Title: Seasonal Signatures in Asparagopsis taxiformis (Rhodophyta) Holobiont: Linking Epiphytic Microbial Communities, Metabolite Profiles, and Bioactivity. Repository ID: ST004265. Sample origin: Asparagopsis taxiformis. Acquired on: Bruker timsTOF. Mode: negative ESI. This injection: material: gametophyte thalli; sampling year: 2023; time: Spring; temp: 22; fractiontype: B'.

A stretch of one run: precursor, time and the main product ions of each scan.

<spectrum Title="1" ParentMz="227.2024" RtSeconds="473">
<m_z>227.206</m_z>
<intensity>100</intensity>
</spectrum>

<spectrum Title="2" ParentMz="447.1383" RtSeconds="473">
<m_z>126.905</m_z>
<intensity>100</intensity>
</spectrum>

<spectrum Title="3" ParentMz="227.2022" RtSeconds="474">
<m_z>227.201</m_z>
<intensity>100</intensity>
</spectrum>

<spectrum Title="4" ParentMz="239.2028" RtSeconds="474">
<m_z>239.203</m_z>
<intensity>100</intensity>
</spectrum>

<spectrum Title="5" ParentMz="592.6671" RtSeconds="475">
<m_z>126.905</m_z>
<intensity>100</intensity>
</spectrum>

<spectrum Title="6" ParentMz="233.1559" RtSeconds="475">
<m_z>233.155</m_z>
<intensity>100</intensity>
</spectrum>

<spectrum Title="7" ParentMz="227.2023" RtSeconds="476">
<m_z>227.203</m_z>
<intensity>100</intensity>
</spectrum>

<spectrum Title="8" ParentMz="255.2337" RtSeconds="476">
<m_z>255.234 254.220</m_z>
<intensity>100 14</intensity>
</spectrum>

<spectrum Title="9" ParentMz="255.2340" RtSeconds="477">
<m_z>255.233</m_z>
<intensity>100</intensity>
</spectrum>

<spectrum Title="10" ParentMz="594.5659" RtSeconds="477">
<m_z>126.905 160.844 240.754</m_z>
<intensity>100 15 9</intensity>
</spectrum>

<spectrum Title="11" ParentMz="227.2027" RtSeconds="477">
<m_z>227.203 158.224</m_z>
<intensity>100 6</intensity>
</spectrum>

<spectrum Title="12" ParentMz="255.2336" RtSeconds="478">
<m_z>255.235</m_z>
<intensity>100</intensity>
</spectrum>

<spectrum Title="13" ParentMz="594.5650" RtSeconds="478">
<m_z>126.905 228.207 160.843 162.841</m_z>
<intensity>100 17 15 10</intensity>
</spectrum>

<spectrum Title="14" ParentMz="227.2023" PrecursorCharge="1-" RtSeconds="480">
<m_z>227.202 209.191</m_z>
<intensity>100 1</intensity>
</spectrum>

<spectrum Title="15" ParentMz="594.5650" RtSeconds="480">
<m_z>126.905 227.203 240.750 172.841 274.895</m_z>
<intensity>100 39 25 12 12</intensity>
</spectrum>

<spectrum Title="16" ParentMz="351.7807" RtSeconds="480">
<m_z>351.781 219.085</m_z>
<intensity>100 13</intensity>
</spectrum>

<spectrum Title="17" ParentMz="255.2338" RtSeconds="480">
<m_z>255.233</m_z>
<intensity>100</intensity>
</spectrum>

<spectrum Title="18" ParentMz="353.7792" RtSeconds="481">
<m_z>353.779 206.043 114.069</m_z>
<intensity>100 10 8</intensity>
</spectrum>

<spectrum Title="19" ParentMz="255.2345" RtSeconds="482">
<m_z>255.236</m_z>
<intensity>100</intensity>
</spectrum>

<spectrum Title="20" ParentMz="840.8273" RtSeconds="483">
<m_z>126.905</m_z>
<intensity>100</intensity>
</spectrum>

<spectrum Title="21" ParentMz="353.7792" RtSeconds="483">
<m_z>353.779 352.788</m_z>
<intensity>100 27</intensity>
</spectrum>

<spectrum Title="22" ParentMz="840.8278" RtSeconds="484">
<m_z>126.905</m_z>
<intensity>100</intensity>
</spectrum>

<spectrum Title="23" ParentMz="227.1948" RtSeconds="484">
<m_z>209.192</m_z>
<intensity>100</intensity>
</spectrum>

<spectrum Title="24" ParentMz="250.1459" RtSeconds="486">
<m_z>250.146 235.124</m_z>
<intensity>100 5</intensity>
</spectrum>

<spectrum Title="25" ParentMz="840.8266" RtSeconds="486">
<m_z>126.905</m_z>
<intensity>100</intensity>
</spectrum>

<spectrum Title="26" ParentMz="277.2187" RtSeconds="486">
<m_z>277.219 126.904</m_z>
<intensity>100 35</intensity>
</spectrum>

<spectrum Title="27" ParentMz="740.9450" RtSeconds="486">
<m_z>126.905 116.930</m_z>
<intensity>100 4</intensity>
</spectrum>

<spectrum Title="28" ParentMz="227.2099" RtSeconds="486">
<m_z>121.030 188.934</m_z>
<intensity>100 95</intensity>
</spectrum>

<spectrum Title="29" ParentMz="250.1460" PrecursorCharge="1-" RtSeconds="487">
<m_z>250.145 126.905</m_z>
<intensity>100 3</intensity>
</spectrum>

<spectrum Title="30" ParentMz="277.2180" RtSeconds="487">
<m_z>277.219</m_z>
<intensity>100</intensity>
</spectrum>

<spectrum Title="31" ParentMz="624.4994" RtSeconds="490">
<m_z>126.905 210.150</m_z>
<intensity>100 15</intensity>
</spectrum>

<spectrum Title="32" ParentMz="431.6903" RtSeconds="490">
<m_z>431.690 429.689</m_z>
<intensity>100 17</intensity>
</spectrum>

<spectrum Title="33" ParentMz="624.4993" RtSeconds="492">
<m_z>126.905</m_z>
<intensity>100</intensity>
</spectrum>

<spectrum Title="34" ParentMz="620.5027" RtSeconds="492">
<m_z>126.906</m_z>
<intensity>100</intensity>
</spectrum>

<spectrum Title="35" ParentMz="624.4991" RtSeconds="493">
<m_z>126.905</m_z>
<intensity>100</intensity>
</spectrum>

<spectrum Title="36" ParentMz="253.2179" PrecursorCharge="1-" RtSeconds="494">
<m_z>253.218 137.097</m_z>
<intensity>100 2</intensity>
</spectrum>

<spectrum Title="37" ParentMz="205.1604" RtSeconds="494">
<m_z>205.160 189.129</m_z>
<intensity>100 2</intensity>
</spectrum>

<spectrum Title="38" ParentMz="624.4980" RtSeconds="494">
<m_z>126.906</m_z>
<intensity>100</intensity>
</spectrum>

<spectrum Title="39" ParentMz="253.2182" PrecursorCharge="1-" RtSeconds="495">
<m_z>253.218 252.999</m_z>
<intensity>100 1</intensity>
</spectrum>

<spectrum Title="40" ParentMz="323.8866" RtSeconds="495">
<m_z>323.885</m_z>
<intensity>100</intensity>
</spectrum>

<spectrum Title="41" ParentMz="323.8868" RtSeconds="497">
<m_z>323.888</m_z>
<intensity>100</intensity>
</spectrum>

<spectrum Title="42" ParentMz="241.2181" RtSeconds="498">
<m_z>241.220</m_z>
<intensity>100</intensity>
</spectrum>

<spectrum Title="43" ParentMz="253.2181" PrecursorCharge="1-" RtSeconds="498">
<m_z>253.218 171.315</m_z>
<intensity>100 2</intensity>
</spectrum>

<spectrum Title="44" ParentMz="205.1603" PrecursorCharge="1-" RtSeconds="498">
<m_z>205.160 189.130</m_z>
<intensity>100 2</intensity>
</spectrum>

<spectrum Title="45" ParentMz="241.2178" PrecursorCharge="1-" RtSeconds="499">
<m_z>241.218</m_z>
<intensity>100</intensity>
</spectrum>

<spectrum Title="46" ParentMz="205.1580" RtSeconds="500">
<m_z>205.161 189.128</m_z>
<intensity>100 5</intensity>
</spectrum>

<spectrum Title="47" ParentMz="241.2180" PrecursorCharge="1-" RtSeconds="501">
<m_z>241.217</m_z>
<intensity>100</intensity>
</spectrum>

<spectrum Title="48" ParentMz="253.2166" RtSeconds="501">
<m_z>253.218 235.207</m_z>
<intensity>100 2</intensity>
</spectrum>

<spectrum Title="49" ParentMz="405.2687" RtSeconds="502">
<m_z>389.254</m_z>
<intensity>100</intensity>
</spectrum>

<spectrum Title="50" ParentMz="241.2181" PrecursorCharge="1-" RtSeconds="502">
<m_z>241.218</m_z>
<intensity>100</intensity>
</spectrum>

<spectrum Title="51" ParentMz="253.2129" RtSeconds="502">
<m_z>235.209</m_z>
<intensity>100</intensity>
</spectrum>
